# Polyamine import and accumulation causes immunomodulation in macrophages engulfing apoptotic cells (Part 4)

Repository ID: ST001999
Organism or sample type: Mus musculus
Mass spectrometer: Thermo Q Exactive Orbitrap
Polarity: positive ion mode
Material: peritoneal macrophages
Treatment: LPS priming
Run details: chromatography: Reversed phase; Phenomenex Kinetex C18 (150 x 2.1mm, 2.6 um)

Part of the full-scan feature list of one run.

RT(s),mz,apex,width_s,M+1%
233,198.010,2.6e5,8,-
233,295.918,2.4e5,5,-
233,108.525,2.1e5,12,-
233,218.033,1.7e5,9,-
233,303.883,1.6e5,5,-
233,133.033,6.3e5,3,-
233,281.913,3.9e5,9,-
233,354.840,2.9e5,6,-
233,285.909,2.5e5,5,-
233,85.077,2.2e5,9,-
233,137.107,1.3e5,2,-
233,307.963,5.0e5,7,-
233,225.911,1.9e5,3,-
233,103.508,1.8e5,2,-
233,152.082,1.6e5,6,-
234,98.985,5.9e5,13,-
234,329.029,2.0e5,3,-
234,141.014,1.4e5,2,-
234,181.047,1.3e5,3,-
234,218.983,2.4e5,7,-
234,128.107,1.5e5,3,-
235,140.011,5.3e5,10,-
235,199.029,3.7e5,13,-
235,185.114,3.4e5,20,-
235,79.022,1.8e5,6,-
235,412.867,1.5e5,2,-
235,154.984,6.0e5,4,-
235,211.135,3.2e5,5,-
235,209.119,1.9e5,6,-
235,332.910,1.6e5,2,-
235,280.915,1.3e6,10,-
235,276.026,2.1e5,10,-
235,184.017,1.5e5,3,-
236,175.500,1.9e5,3,-
236,387.813,1.4e5,3,-
236,117.028,1.1e6,3,-
236,133.033,3.7e5,4,-
236,115.123,3.1e5,17,-
236,461.813,2.7e5,8,-
236,210.127,1.5e5,4,-
237,110.033,4.8e5,3,-
237,110.010,4.5e5,3,-
237,98.509,2.7e5,2,-
237,101.035,2.3e5,4,-
237,96.515,2.1e5,4,-
238,155.987,9.2e5,15,-
238,211.987,7.5e5,7,-
238,157.006,7.1e5,9,-
238,182.978,6.2e5,3,-
238,154.998,4.2e5,23,-
238,171.959,3.6e5,8,-
238,189.979,3.4e5,13,-
238,67.996,3.2e5,10,-
238,103.956,2.5e5,12,-
238,102.067,2.4e5,20,-
238,114.519,2.3e5,7,-
238,134.530,2.0e5,1,-
238,191.977,1.9e5,6,-
238,211.003,1.9e5,4,-
238,87.005,1.8e5,2,-
238,117.028,9.8e5,2,-
238,308.857,5.2e5,5,-
238,142.122,1.9e5,4,-
238,225.007,1.5e5,2,-
238,154.997,1.2e6,20,-
238,183.985,1.0e6,6,-
238,112.520,1.0e6,4,-
238,145.985,3.9e5,11,-
238,127.023,3.8e5,12,-
238,69.496,2.5e5,6,-
238,117.530,2.2e5,3,-
238,206.020,1.9e5,4,-
238,105.954,1.6e5,3,-
238,141.066,1.5e5,3,-
238,124.039,1.4e5,3,-
239,154.995,1.1e6,16,-
239,182.976,9.5e5,8,-
239,131.930,6.2e5,52,-
239,212.985,4.2e5,9,-
239,182.974,3.6e5,9,-
239,139.999,3.5e5,12,-
239,122.071,3.0e5,21,-
239,190.966,3.0e5,11,-
239,100.051,2.4e5,8,-
239,331.913,1.9e5,6,-
239,184.018,1.7e5,3,-
239,89.060,1.6e5,4,-
239,317.889,1.6e5,3,-
239,156.985,1.2e5,3,-
239,154.983,1.4e6,6,-
239,234.956,1.1e6,23,-
239,117.028,1.0e6,4,-
239,170.961,8.8e5,8,-
239,96.961,4.4e5,7,-
239,194.117,3.4e5,14,-
239,140.528,3.1e5,14,-
239,156.994,2.9e5,15,-
239,310.854,2.6e5,8,-
239,133.927,2.4e5,11,-
239,155.003,1.9e5,2,-
239,175.992,1.9e5,4,-
239,234.169,1.2e5,2,-
239,137.000,5.6e5,11,-
239,400.844,3.2e5,8,-
239,150.056,2.6e5,12,-
239,231.993,2.1e5,6,-
239,144.102,1.7e5,3,-
239,386.873,1.6e5,4,-
240,111.023,1.2e6,13,-
240,242.022,4.5e5,12,-
240,214.012,1.4e5,4,-
240,291.998,3.9e5,9,-
240,197.013,1.9e5,10,-
240,316.890,2.9e5,11,-
240,277.859,2.1e5,7,-
240,133.520,1.8e5,13,-
241,97.969,1.1e6,2,-
241,91.505,8.8e5,5,-
241,313.928,7.6e5,15,-
241,327.917,5.7e5,9,-
241,138.495,4.8e5,11,-
241,250.972,4.5e5,8,-
241,199.975,4.2e5,9,-
241,183.982,3.9e5,9,-
241,405.823,3.9e5,7,-
241,193.989,3.2e5,10,-
241,114.020,2.9e5,11,-
241,316.914,2.6e5,21,-
241,163.491,2.3e5,5,-
241,89.003,2.3e5,6,-
241,109.027,2.0e5,2,-
241,207.501,2.0e5,3,-
241,129.525,2.0e5,2,-
241,139.996,2.0e5,13,-
241,202.016,1.9e5,3,-
241,286.891,1.5e5,3,-
241,175.957,1.3e5,3,-
241,326.919,1.1e6,10,-
241,89.009,9.4e5,8,-
241,120.015,6.6e5,8,-
241,185.492,3.6e5,11,-
241,211.016,3.5e5,12,-
241,129.959,3.3e5,14,-
241,355.875,3.1e5,9,-
241,213.946,3.1e5,4,-
241,223.014,2.8e5,10,-
241,173.956,2.7e5,10,-
241,241.001,2.6e5,9,-
241,98.016,2.5e5,9,-
241,137.998,2.5e5,13,-
241,176.952,2.1e5,5,-
241,179.014,1.9e5,9,-
241,165.994,1.4e5,4,-
241,234.459,4.4e5,1,-
241,143.981,2.6e5,12,-
241,119.517,2.4e5,16,-
241,201.999,2.2e5,27,-
241,171.034,1.9e5,20,-
241,505.748,1.9e5,2,-
241,196.997,1.5e5,3,-
241,167.991,1.5e5,3,-
242,161.494,5.9e5,10,-
242,395.794,2.4e5,10,-
242,288.890,1.9e5,5,-
242,225.007,1.4e5,3,-
242,300.920,4.4e5,22,-
242,102.128,3.4e5,11,-
242,115.519,2.7e5,3,-
242,112.021,2.2e5,4,-
242,102.031,1.9e5,3,-
242,322.882,1.9e5,4,-
242,85.068,1.7e5,4,-
242,234.005,1.6e5,5,-
242,112.520,8.8e5,5,-
242,188.000,8.1e5,26,-
242,182.995,7.3e5,2,-
242,359.818,3.8e5,23,-
242,136.531,2.9e5,10,-
242,139.123,2.7e5,32,-
242,158.993,2.3e5,4,-
242,246.861,2.2e5,27,-
242,125.025,2.1e5,12,-
242,184.485,2.1e5,21,-
242,126.030,1.8e5,6,-
243,212.011,1.4e6,23,-
243,396.902,4.0e5,8,-
243,332.910,2.8e5,14,-
243,143.011,2.0e5,5,-
243,182.978,8.4e5,4,-
243,136.021,3.9e5,20,-
243,133.033,2.7e5,4,-
243,458.872,2.2e5,5,-
243,98.510,2.2e5,3,-
243,108.056,1.5e5,6,-
243,188.512,3.1e5,9,-
243,91.009,1.6e5,3,-
244,209.946,4.3e5,23,-
244,136.032,2.3e5,2,-
244,267.042,1.7e5,4,-
244,129.066,1.4e5,3,-
